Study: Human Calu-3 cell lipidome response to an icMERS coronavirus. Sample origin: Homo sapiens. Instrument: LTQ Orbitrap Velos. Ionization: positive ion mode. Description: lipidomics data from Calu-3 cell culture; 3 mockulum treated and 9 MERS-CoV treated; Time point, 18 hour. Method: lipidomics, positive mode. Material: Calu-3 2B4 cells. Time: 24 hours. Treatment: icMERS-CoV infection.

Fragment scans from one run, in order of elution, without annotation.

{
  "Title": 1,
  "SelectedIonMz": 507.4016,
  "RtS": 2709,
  "mz_array": [253.2234,391.3002,409.2217,435.4346,447.3592,450.2776,471.4832,488.5310,489.4315,490.5355],
  "intensity_array": [611,611,692,757,1520,616,1236,1063,10000,2272]
}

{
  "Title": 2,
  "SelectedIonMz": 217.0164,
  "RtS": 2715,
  "mz_array": [111.1094,114.9505,155.0456,156.0952,157.0785,158.0478,173.1124,175.0823,176.0016,199.0457],
  "intensity_array": [1003,1427,4814,1187,10000,573,5151,2898,979,6797]
}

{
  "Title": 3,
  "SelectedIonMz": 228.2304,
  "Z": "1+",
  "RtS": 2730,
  "mz_array": [88.0358,102.0863,128.0343,168.0516,170.0496,182.2047,192.1511,193.0629,210.0969,211.1536],
  "intensity_array": [1243,2111,1896,4910,2032,1293,1611,5098,6396,10000]
}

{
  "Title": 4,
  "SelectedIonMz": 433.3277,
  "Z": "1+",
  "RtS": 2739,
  "mz_array": [85.0194,99.0864,127.0137,141.0017,148.9369,275.1254,289.0546,293.2255,307.1723,415.4243],
  "intensity_array": [2510,1306,4019,5386,7397,8848,10000,1459,1466,2051]
}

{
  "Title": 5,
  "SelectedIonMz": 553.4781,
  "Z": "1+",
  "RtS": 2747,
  "mz_array": [409.3776,463.4147,481.4465,535.4921],
  "intensity_array": [900,1345,10000,4229]
}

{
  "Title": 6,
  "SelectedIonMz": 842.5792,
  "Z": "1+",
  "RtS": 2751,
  "mz_array": [262.2187,463.3585,464.3321,470.4396,485.3156,486.3473,500.5663,518.6887,680.7733,824.7988],
  "intensity_array": [3632,5479,5413,3430,5984,8194,4172,4648,3185,10000]
}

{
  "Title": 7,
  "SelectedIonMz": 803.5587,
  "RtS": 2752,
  "mz_array": [184.0725,219.1735,220.1769,221.1797],
  "intensity_array": [1414,10000,8013,1748]
}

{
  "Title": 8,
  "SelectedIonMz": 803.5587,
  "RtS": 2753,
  "mz_array": [203.0643,204.0781,219.1130,220.0930,221.0861,562.2883,729.9321,730.5438,785.3467,786.4356],
  "intensity_array": [714,462,10000,7959,2046,285,599,713,719,4302]
}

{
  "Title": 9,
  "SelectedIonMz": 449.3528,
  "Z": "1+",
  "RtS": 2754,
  "mz_array": [85.0482,99.0658,141.0189,142.0482,289.0822,290.1519,291.1434,308.1860,309.1936,431.4212],
  "intensity_array": [3772,2964,10000,8320,3672,8687,8677,3923,4128,2367]
}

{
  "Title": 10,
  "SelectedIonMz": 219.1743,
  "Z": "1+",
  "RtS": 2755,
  "mz_array": [121.0560,123.1465,134.9719,137.1764,149.1364,159.0610,163.0635,178.1252,201.1024,203.0547],
  "intensity_array": [474,398,623,448,439,759,1395,451,1802,10000]
}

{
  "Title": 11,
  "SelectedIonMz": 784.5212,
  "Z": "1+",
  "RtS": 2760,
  "mz_array": [184.0726,203.1426,219.1736,220.1768,260.1640,313.2725,339.2889,437.3349,446.2383,599.5004],
  "intensity_array": [10000,734,3149,1364,552,1854,383,459,373,1270]
}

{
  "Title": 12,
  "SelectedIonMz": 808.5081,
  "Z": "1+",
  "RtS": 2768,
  "mz_array": [152.0062,219.1738,220.1771,241.1556,242.1591,370.1726,371.1756,588.3390,589.3414,808.5105],
  "intensity_array": [9271,6002,3089,4754,2477,10000,7418,1652,4195,6054]
}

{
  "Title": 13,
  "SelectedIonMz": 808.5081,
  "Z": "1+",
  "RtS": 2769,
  "mz_array": [241.1479,242.1388,370.2497,371.2310,372.2173,588.4619,589.4651,590.4430,723.6599],
  "intensity_array": [848,476,4591,3794,602,3935,10000,2854,460]
}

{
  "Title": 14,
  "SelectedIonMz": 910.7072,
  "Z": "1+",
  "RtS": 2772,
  "mz_array": [283.0620,628.7168,648.5522,649.5686,650.6464,651.5723,692.2207,791.5498,892.7140,893.6511],
  "intensity_array": [2180,1619,4961,5713,10000,2013,1417,3684,2233,1764]
}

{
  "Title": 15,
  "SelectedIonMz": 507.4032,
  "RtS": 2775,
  "mz_array": [447.4644,448.3878,449.2922,450.1200,451.2870,461.4974,471.5119,488.7425,489.5587,490.4885],
  "intensity_array": [655,856,417,1375,325,483,718,999,10000,1285]
}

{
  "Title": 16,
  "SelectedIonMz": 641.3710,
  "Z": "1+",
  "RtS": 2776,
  "mz_array": [195.0574,395.3599,398.3875,517.5738,521.4218,567.6134,581.5035,583.5886,623.5919,624.5923],
  "intensity_array": [4082,979,996,7679,1014,1429,1081,2420,10000,7436]
}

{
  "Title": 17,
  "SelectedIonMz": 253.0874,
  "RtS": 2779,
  "mz_array": [193.0792,194.9907,196.1632,207.1443,210.9646,217.2251,218.2166,225.1919,235.1635,236.1850],
  "intensity_array": [2554,10000,1053,646,5117,1276,506,681,5557,1436]
}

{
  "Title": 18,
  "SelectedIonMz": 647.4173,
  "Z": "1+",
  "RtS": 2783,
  "mz_array": [479.2331,535.2954,591.3572,647.4203],
  "intensity_array": [620,5386,10000,8496]
}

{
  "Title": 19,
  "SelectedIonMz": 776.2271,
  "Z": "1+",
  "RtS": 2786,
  "mz_array": [183.9343,281.0517,355.1026,371.0475,429.1085,445.2297,503.1404,717.5679,741.0294,758.6524],
  "intensity_array": [3887,1581,2285,4092,3057,2883,4421,1482,10000,3442]
}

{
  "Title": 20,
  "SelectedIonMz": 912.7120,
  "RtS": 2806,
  "mz_array": [287.0303,370.3990,583.2211,651.7072,652.6011,726.6260,793.6030,827.6412,894.5499,895.6261],
  "intensity_array": [991,739,623,1390,10000,1404,1797,1133,2148,1098]
}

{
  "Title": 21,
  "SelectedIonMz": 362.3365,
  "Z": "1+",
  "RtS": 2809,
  "mz_array": [152.1071,199.0240,207.9136,219.0800,264.2939,302.1724,307.1431,334.0396,344.1963,345.3187],
  "intensity_array": [1043,2061,1063,1113,1767,1090,1662,862,10000,4065]
}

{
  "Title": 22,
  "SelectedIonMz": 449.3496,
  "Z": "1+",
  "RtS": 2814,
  "mz_array": [85.0650,98.9976,141.0093,142.0429,289.1052,290.1191,291.1026,308.1615,309.1629,431.4858],
  "intensity_array": [3271,2314,8291,6138,3896,9580,10000,1741,2064,2096]
}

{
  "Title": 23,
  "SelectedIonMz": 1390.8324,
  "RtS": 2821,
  "mz_array": [491.5165,616.3160,884.8344,924.3561,1067.5271,1086.7854,1130.6879,1173.7750,1194.0365,1372.1187],
  "intensity_array": [5308,4683,2496,6567,2430,5557,3259,2869,3792,10000]
}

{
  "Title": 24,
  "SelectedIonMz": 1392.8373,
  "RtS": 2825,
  "mz_array": [512.5276,706.4042,707.1202,1037.6384,1124.4478,1137.2458,1247.7756,1312.0603,1320.1290,1320.7426],
  "intensity_array": [1992,5942,10000,1880,6499,1816,1619,3645,6445,7231]
}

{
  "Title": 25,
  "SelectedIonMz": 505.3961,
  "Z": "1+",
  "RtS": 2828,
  "mz_array": [270.9264,404.2739,417.4617,423.1830,433.5147,459.4590,463.4711,487.5205,488.4286,497.0584],
  "intensity_array": [1130,687,569,705,794,863,622,10000,2045,1302]
}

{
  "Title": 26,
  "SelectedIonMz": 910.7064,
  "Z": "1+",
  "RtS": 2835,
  "mz_array": [283.0809,341.0492,648.6094,649.5825,650.6045,651.5463,817.4893,850.7767,892.7440,893.5839],
  "intensity_array": [3722,2604,10000,6805,9078,7788,3899,2701,8422,7103]
}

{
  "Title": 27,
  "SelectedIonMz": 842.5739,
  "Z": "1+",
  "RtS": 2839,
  "mz_array": [487.2704,657.5847,701.7942,741.5209,782.5286,783.6730,784.6971,799.8934,806.9243,824.7385],
  "intensity_array": [5992,6236,3424,7046,4451,3462,3232,3481,3580,10000]
}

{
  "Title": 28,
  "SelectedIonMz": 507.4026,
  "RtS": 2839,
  "mz_array": [95.0846,109.1005,121.9981,123.1171,138.8959,184.1123,225.0045,228.9006,435.3854,489.4708],
  "intensity_array": [4737,10000,4342,6531,4475,4997,5883,4912,5133,4414]
}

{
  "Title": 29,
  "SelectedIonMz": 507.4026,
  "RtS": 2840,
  "mz_array": [225.0083,435.4919,447.4551,449.7983,461.5604,462.4784,465.4583,471.4951,489.4371,490.3459],
  "intensity_array": [678,734,1093,1422,1026,763,823,1042,10000,1702]
}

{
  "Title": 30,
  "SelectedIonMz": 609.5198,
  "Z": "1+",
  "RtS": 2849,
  "mz_array": [169.0446,281.2446,311.3683,355.0409,369.2994,549.5644,551.4873,553.3507,591.4919,592.4523],
  "intensity_array": [1000,3882,1233,10000,1344,1168,2581,1040,7271,4382]
}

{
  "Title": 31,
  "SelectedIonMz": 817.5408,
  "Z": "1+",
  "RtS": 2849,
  "mz_array": [163.1115,184.0726,198.9736,216.9842,219.1737,325.2107,463.2168,515.2731,537.2535,743.4544],
  "intensity_array": [424,755,10000,851,7686,446,470,857,874,367]
}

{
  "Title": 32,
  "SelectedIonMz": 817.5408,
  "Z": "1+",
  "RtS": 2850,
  "mz_array": [198.8316,219.0783,535.4690,576.3281,632.3660,688.4008,743.6705,744.4625,799.6508,817.5370],
  "intensity_array": [3477,5186,693,808,1072,2173,1214,3926,862,10000]
}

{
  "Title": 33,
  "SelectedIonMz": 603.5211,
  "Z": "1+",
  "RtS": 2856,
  "mz_array": [263.3117,264.1959,265.2309,266.2227,319.2507,320.2708,321.2951,529.5782,585.6552,586.6459],
  "intensity_array": [2646,5042,6700,6964,2868,4384,4462,2647,10000,2910]
}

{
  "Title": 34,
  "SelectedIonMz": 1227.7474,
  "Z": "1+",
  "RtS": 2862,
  "mz_array": [699.6557,990.6978,1025.0175,1048.1473,1065.8954,1069.8055,1115.8513,1139.0969,1197.0204,1209.8550],
  "intensity_array": [5089,6323,5621,4777,4666,6357,4908,8290,10000,8507]
}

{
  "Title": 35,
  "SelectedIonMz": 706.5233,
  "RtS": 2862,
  "mz_array": [184.0727,185.0763,186.0771,706.5261],
  "intensity_array": [10000,2639,1031,453]
}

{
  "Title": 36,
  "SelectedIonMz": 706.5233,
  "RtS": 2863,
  "mz_array": [184.0197,185.0035,185.9980,470.3813,688.6563],
  "intensity_array": [10000,2878,1503,247,504]
}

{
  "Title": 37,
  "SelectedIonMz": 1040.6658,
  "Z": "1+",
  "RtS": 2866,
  "mz_array": [518.6840,536.6367,554.6044,860.7070,878.6884,906.4589,930.7746,955.5340,1011.7073,1022.8026],
  "intensity_array": [635,2345,753,1011,641,239,258,387,223,10000]
}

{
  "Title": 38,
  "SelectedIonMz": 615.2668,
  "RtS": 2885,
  "mz_array": [239.2048,240.2212,241.2081,327.2906,328.3234,329.3800,341.0489,342.0688,596.6517,598.1407],
  "intensity_array": [2898,889,952,3242,3774,388,449,1608,483,10000]
}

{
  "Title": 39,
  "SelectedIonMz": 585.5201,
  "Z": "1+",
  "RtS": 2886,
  "mz_array": [171.1121,203.0833,269.1589,271.2307,281.2059,287.2345,299.3320,529.3630,567.4191,568.3218],
  "intensity_array": [1509,2727,10000,1595,2463,2485,1682,8208,2993,1335]
}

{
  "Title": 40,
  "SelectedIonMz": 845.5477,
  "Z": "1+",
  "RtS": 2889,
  "mz_array": [269.2267,459.2778,505.3389,507.3105,559.3567,585.5830,827.5620],
  "intensity_array": [253,307,2186,912,460,10000,1384]
}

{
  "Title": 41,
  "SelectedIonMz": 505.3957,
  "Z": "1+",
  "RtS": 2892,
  "mz_array": [421.3024,434.4145,445.3102,447.4596,463.4239,469.5128,487.3413,488.4309,496.7229,497.3459],
  "intensity_array": [676,479,1036,1116,489,1322,10000,2657,1549,844]
}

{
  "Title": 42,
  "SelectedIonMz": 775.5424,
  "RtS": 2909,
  "mz_array": [103.8722,184.0726,185.0761,290.8651,322.0078,339.2873,576.5035,590.5191,592.4893,662.7130],
  "intensity_array": [232,10000,1268,216,224,1155,912,1456,260,222]
}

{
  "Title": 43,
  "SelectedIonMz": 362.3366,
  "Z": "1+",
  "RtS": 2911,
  "mz_array": [264.2441,280.2062,287.1516,291.3468,302.3236,304.1801,318.3792,344.2576,345.2635,362.3360],
  "intensity_array": [206,155,151,144,320,167,279,2009,512,10000]
}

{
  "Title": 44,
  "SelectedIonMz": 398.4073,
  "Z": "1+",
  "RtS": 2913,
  "mz_array": [137.1311,199.1900,298.2405,299.1923,310.3568,339.2952,363.3561,370.4573,380.4238,381.3407],
  "intensity_array": [657,1176,661,7703,1078,826,850,1561,10000,6527]
}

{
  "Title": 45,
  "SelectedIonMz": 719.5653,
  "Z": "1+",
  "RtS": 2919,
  "mz_array": [184.0508,701.6703],
  "intensity_array": [10000,1644]
}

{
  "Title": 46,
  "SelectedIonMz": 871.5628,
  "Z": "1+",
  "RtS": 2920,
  "mz_array": [184.0730,261.0375,269.2256,283.0179,313.2476,343.2635,369.2751,505.2263,589.5192,611.5386],
  "intensity_array": [1272,1381,1359,8779,1243,1768,1317,2729,1628,10000]
}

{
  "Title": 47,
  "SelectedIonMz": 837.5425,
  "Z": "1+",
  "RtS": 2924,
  "mz_array": [146.9810,184.0727,185.0760,339.2890,345.1847,481.1646,569.4576,652.5311,693.4537,822.2653],
  "intensity_array": [786,10000,867,1360,972,1423,1497,790,1000,649]
}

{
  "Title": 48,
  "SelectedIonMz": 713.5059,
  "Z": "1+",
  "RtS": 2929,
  "mz_array": [154.8659,210.9568,265.1982,303.2484,321.3182,375.2240,393.2293,419.2755,449.3353,577.5732],
  "intensity_array": [3613,3246,4022,2759,1733,5463,6113,1683,2525,10000]
}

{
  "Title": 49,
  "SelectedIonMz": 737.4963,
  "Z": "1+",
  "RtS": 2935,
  "mz_array": [183.9904,482.4802,483.4314,552.6784,596.6078,639.5092,677.5381,678.5908,679.6898,719.6464],
  "intensity_array": [7019,5066,10000,2304,2071,3418,1391,2904,4014,6561]
}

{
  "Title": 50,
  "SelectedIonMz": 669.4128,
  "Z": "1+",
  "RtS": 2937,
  "mz_array": [459.4410,528.5855,610.8593,611.5069,613.3643,626.4449,633.4139,650.6435,651.5097,652.3510],
  "intensity_array": [963,849,1483,5699,984,1345,1113,3170,10000,2216]
}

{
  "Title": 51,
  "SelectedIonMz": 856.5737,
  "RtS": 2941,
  "mz_array": [183.9901,185.0045,185.9717,662.6964,769.6239,796.7512,797.6400,821.8436,838.6691,839.6508],
  "intensity_array": [10000,2644,632,396,315,556,301,275,1329,301]
}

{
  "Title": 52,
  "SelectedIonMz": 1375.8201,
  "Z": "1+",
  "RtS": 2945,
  "mz_array": [575.6141,780.7657,859.6199,1100.0490,1195.6139,1229.7183,1257.9529,1310.6141,1350.1349,1359.3860],
  "intensity_array": [2488,2434,3062,2235,3916,3489,2803,2449,10000,7739]
}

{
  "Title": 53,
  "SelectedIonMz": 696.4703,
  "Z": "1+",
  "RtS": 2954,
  "mz_array": [419.2601,420.2336,475.3251,476.4026,636.5894,638.5184,640.4364,648.4474,678.8701,679.5164],
  "intensity_array": [369,563,566,379,244,318,939,2661,2961,10000]
}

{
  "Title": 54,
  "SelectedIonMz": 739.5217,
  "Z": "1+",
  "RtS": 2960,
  "mz_array": [210.9860,265.2449,303.2800,321.2882,401.2853,419.2897,457.3155,475.3420,603.6199,722.4102],
  "intensity_array": [1963,6644,5559,2367,2759,2633,2502,3063,9766,10000]
}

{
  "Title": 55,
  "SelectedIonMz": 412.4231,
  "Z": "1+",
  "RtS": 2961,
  "mz_array": [217.1606,218.1150,300.3382,301.2592,338.3768,370.4009,377.3344,394.3871,395.4398,396.4617],
  "intensity_array": [544,695,2759,2474,2296,834,723,10000,3728,548]
}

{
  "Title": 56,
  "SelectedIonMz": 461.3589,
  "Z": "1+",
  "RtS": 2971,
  "mz_array": [85.0600,99.0539,113.0392,141.0120,148.9247,155.0333,289.0641,303.0665,307.1264,321.2486],
  "intensity_array": [3298,3684,907,6377,1278,6611,10000,9341,3303,2754]
}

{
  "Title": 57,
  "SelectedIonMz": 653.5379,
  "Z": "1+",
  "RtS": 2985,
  "mz_array": [213.1727,265.3040,339.3694,342.3452,369.4034,371.2686,595.4873,597.3510,635.5770,636.5635],
  "intensity_array": [2076,2282,2352,10000,2417,4329,2182,4251,7338,4235]
}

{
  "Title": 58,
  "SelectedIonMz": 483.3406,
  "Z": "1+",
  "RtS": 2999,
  "mz_array": [225.1962,226.2039,253.2686,281.2844,282.3000,299.2502,329.2273,343.2357,465.5145,466.4553],
  "intensity_array": [1091,1891,1021,1733,2301,732,1868,1939,10000,1381]
}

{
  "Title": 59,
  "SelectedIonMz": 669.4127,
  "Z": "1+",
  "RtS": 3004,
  "mz_array": [250.2354,295.3329,488.5753,489.5422,506.7317,611.4907,633.7092,650.7578,651.6614,652.6522],
  "intensity_array": [1833,1059,1841,2947,864,10000,858,1086,4081,1530]
}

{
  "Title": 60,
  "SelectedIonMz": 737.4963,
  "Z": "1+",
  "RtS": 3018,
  "mz_array": [183.9902,184.9776,552.6851,639.5141,679.5165,719.5746],
  "intensity_array": [10000,1241,243,3691,1362,471]
}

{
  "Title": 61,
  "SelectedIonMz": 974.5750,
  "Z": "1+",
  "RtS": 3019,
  "mz_array": [362.3488,391.2042,583.6306,627.5645,688.7790,780.6932,789.7354,915.9700,916.7648,956.8162],
  "intensity_array": [615,616,606,4653,758,3147,637,1323,10000,3789]
}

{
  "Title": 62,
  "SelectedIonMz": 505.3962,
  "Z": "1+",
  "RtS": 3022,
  "mz_array": [433.4773,445.4173,446.4028,447.3911,459.4611,469.3995,486.4556,487.4397,488.4589,496.7816],
  "intensity_array": [1543,580,548,835,497,961,771,10000,2311,1304]
}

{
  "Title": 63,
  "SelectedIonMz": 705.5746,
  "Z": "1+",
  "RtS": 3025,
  "mz_array": [124.9994,184.0727,185.0762,186.0770],
  "intensity_array": [379,10000,2612,1148]
}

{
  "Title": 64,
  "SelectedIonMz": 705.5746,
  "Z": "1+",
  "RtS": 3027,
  "mz_array": [184.0858,184.9563,185.9936,686.6839,687.6517],
  "intensity_array": [10000,2896,635,1307,740]
}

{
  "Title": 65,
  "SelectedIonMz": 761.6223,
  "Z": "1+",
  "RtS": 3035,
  "mz_array": [184.0218,185.0863,523.4726,561.5464,576.6624,578.6060,663.4386,702.3948,703.7390,743.7304],
  "intensity_array": [10000,1669,505,399,2478,365,546,1420,2395,1780]
}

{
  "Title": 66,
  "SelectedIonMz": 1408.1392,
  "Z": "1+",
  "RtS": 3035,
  "mz_array": [98.9836,124.9994,184.0726,185.0763,186.0770],
  "intensity_array": [553,1483,10000,1345,333]
}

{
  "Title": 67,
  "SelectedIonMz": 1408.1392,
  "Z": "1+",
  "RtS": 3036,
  "mz_array": [685.6721,686.6572,703.8651,704.6961,705.5945,717.6979,718.6807,886.7874,887.7002,888.6375],
  "intensity_array": [265,310,10000,9233,2482,329,427,5239,7578,2220]
}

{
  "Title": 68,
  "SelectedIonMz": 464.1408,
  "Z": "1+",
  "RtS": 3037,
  "mz_array": [147.0648,149.0443,151.0412,341.0172,342.0173,343.0139,359.0276,360.0247,361.0251,431.0848],
  "intensity_array": [777,1447,425,1490,1331,10000,931,473,4526,2729]
}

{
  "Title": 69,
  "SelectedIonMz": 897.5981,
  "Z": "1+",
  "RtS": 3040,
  "mz_array": [295.0373,343.3480,626.8522,637.5672,703.6362,772.9841,811.6817,839.7519,879.8096,880.7391],
  "intensity_array": [1628,1521,2039,4602,10000,1017,1248,1906,5972,1171]
}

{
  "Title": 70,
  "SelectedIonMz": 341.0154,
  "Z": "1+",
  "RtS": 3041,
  "mz_array": [81.0933,95.1013,97.0903,109.0046,123.1009,267.2611,285.3179,323.3482,324.9456,326.0243],
  "intensity_array": [502,689,666,670,462,776,1746,549,10000,314]
}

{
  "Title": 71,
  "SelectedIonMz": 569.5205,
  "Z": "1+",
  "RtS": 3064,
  "mz_array": [429.1846,457.2859,493.3284,511.4821,513.4392,547.2274,550.9195,551.6895,552.6116,569.5245],
  "intensity_array": [560,487,488,1254,620,578,1547,3230,928,10000]
}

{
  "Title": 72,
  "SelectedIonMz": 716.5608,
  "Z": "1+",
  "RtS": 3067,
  "mz_array": [184.0179,184.9973,536.5603,554.5502,574.6172,575.6081,658.6913,697.3677,698.6394,699.6770],
  "intensity_array": [7476,406,1661,400,235,789,433,249,10000,461]
}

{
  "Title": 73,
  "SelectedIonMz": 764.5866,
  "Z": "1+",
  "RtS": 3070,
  "mz_array": [183.9826,577.6266,578.5334,579.5467,623.5494,666.4794,706.5354],
  "intensity_array": [2233,723,878,4514,3992,1242,10000]
}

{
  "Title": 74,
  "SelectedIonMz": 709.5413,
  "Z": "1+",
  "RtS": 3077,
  "mz_array": [124.9992,184.0726,185.0763,186.0770,187.0804],
  "intensity_array": [231,10000,3579,2820,357]
}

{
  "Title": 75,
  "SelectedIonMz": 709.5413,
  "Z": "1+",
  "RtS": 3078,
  "mz_array": [183.9830,184.9914,185.9706,186.9735],
  "intensity_array": [10000,3828,2551,275]
}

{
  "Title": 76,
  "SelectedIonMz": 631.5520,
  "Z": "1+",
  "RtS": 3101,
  "mz_array": [163.0973,267.2697,268.2505,271.2561,289.2381,290.2653,345.3238,346.3250,347.3196,556.6147],
  "intensity_array": [1994,1555,1573,1524,2407,2319,6504,10000,1848,1942]
}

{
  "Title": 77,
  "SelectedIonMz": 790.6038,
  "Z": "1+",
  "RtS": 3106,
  "mz_array": [183.9578,603.5865,604.6418,605.5980,649.5619,692.5204,730.5804,732.5654,772.6429],
  "intensity_array": [4070,652,1107,5444,5449,949,247,10000,738]
}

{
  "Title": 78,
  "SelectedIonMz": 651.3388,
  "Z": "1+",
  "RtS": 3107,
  "mz_array": [181.1268,277.2700,295.2834,322.0312,341.3152,595.4279,632.5382,633.7025,634.3996],
  "intensity_array": [202,1371,10000,5381,433,364,566,2642,8081]
}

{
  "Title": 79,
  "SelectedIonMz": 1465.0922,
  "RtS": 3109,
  "mz_array": [732.6747,733.5844,734.5852,746.6334,747.6178,915.7344,916.6764,1405.9700],
  "intensity_array": [10000,9985,397,1427,1389,539,632,550]
}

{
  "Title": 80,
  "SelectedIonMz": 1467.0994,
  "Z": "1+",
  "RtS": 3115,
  "mz_array": [732.6578,733.6730,734.6406,735.6034,746.6836,747.6580,748.6516,749.6320,917.6783,1408.0977],
  "intensity_array": [4331,10000,9634,3762,565,1328,1344,565,758,639]
}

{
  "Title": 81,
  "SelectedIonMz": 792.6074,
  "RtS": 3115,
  "mz_array": [183.9593,385.2550,607.5910,609.5403,651.5602,733.5289,734.6159,754.5848,774.6204,792.6175],
  "intensity_array": [1123,482,395,375,861,4041,10000,443,669,388]
}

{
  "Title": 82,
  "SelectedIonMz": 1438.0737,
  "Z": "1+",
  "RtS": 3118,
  "mz_array": [706.5791,707.5656,720.6027,721.5635,732.5859,733.5687,746.5876,747.5791,889.6089,915.6133],
  "intensity_array": [9453,3513,1398,517,10000,3887,1432,587,592,673]
}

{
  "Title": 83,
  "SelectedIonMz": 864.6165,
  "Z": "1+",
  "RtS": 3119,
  "mz_array": [522.6988,540.5659,653.5779,679.6524,702.1227,702.7244,763.5323,804.5746,806.6408,846.7651],
  "intensity_array": [859,8213,3250,2142,402,845,725,267,10000,1620]
}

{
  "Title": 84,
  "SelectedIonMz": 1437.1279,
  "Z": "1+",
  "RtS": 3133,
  "mz_array": [705.6254,706.6345,719.6053,732.6108,733.5714,746.6180,888.6619,915.6619,916.6481],
  "intensity_array": [6484,299,403,10000,362,911,212,9458,380]
}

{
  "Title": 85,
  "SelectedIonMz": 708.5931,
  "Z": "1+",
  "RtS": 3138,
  "mz_array": [124.9994,184.0727,185.0763,186.0771,187.0803],
  "intensity_array": [292,10000,3647,2754,345]
}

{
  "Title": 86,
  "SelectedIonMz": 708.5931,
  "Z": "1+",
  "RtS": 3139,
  "mz_array": [183.9837,184.9732,185.9660,186.9366,689.6769,690.7003],
  "intensity_array": [10000,3801,2578,335,216,481]
}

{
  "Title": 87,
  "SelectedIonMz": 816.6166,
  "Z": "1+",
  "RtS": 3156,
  "mz_array": [184.0416,629.5779,630.6397,631.5976,675.6768,718.6029,757.5844,758.6147,798.7331,799.6867],
  "intensity_array": [2883,1113,1865,10000,706,674,2864,2769,852,812]
}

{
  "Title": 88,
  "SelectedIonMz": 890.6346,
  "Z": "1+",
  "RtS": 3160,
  "mz_array": [95.0850,163.7993,184.0728,280.2935,283.0178,284.0210,285.0220,316.8724,608.5588,732.0754],
  "intensity_array": [704,673,2125,659,10000,3975,4980,598,2067,623]
}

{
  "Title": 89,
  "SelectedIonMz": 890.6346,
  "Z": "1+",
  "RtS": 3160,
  "mz_array": [283.0854,283.9992,285.0486,608.7056,628.7482,629.6572,630.7195,831.7651,832.6779,872.5665],
  "intensity_array": [1746,689,1140,634,525,1399,5088,728,10000,1450]
}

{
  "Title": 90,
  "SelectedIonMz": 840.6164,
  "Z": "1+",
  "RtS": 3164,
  "mz_array": [184.0468,629.6396,641.6420,653.6563,654.5985,655.6107,780.5916,781.6721,782.6188,822.6625],
  "intensity_array": [403,1191,296,1008,1229,9438,289,402,10000,1181]
}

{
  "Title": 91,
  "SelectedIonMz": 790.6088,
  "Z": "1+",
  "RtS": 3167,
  "mz_array": [183.9537,524.3420,591.5542,604.6085,605.5934,649.6156,692.5012,730.5351,731.5781,732.5911],
  "intensity_array": [10000,1035,1151,385,2654,933,804,587,355,5781]
}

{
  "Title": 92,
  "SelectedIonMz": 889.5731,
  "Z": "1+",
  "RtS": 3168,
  "mz_array": [95.0849,109.1007,123.1163,203.0516,265.0074,283.0178,284.0213,285.0222,606.5505,607.5552],
  "intensity_array": [463,363,219,623,774,10000,3076,2096,350,1073]
}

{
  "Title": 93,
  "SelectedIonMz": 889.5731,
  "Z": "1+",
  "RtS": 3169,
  "mz_array": [282.9634,283.9308,284.9444,605.5228,606.5769,607.5894,627.6754,628.5933,629.5651,871.5623],
  "intensity_array": [10000,2988,1523,1191,1122,3516,638,771,9238,627]
}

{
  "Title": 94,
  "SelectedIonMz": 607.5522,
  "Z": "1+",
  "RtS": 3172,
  "mz_array": [247.2327,248.2034,265.1824,266.2184,267.2040,268.1878,321.2801,322.2810,532.5574,533.5853],
  "intensity_array": [1914,1919,10000,9356,5101,3329,1946,3005,2351,1399]
}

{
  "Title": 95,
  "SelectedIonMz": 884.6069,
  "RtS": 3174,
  "mz_array": [184.0587,630.3712,783.6483,808.7219,824.6186,825.7379,826.7141,849.7805,866.8875,867.7784],
  "intensity_array": [2008,2332,2004,1774,10000,2878,4219,2529,4932,5190]
}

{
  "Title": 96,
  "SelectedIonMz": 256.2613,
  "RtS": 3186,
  "mz_array": [102.0612,137.0916,172.1707,196.1457,199.2018,211.1899,220.2571,221.2520,239.2858,243.8015],
  "intensity_array": [1697,913,1348,2313,951,942,1617,3257,10000,1119]
}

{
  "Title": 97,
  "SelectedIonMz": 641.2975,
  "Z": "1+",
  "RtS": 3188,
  "mz_array": [249.2422,267.2175,339.9818,622.0112,624.1992],
  "intensity_array": [543,7314,3337,293,10000]
}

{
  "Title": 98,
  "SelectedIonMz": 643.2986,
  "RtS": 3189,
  "mz_array": [267.2513,268.2598,269.2829,340.0748,341.1227,342.0220,359.3990,624.5237,626.2179],
  "intensity_array": [4370,1611,1543,596,828,1404,219,520,10000]
}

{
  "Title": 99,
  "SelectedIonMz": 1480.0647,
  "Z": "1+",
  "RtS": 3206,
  "mz_array": [720.6294,721.6284,722.6757,723.6410,758.6571,759.6331,760.6636,761.6865,774.7523,790.5249],
  "intensity_array": [2715,9521,7959,3479,4097,7563,10000,2693,2043,2299]
}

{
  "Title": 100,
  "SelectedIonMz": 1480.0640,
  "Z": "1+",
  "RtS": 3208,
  "mz_array": [720.6770,721.6803,722.6953,735.6470,758.7177,759.6583,760.6721,773.7721,790.6681,1421.1908],
  "intensity_array": [4290,8306,3140,1344,5024,10000,4966,1053,1333,1482]
}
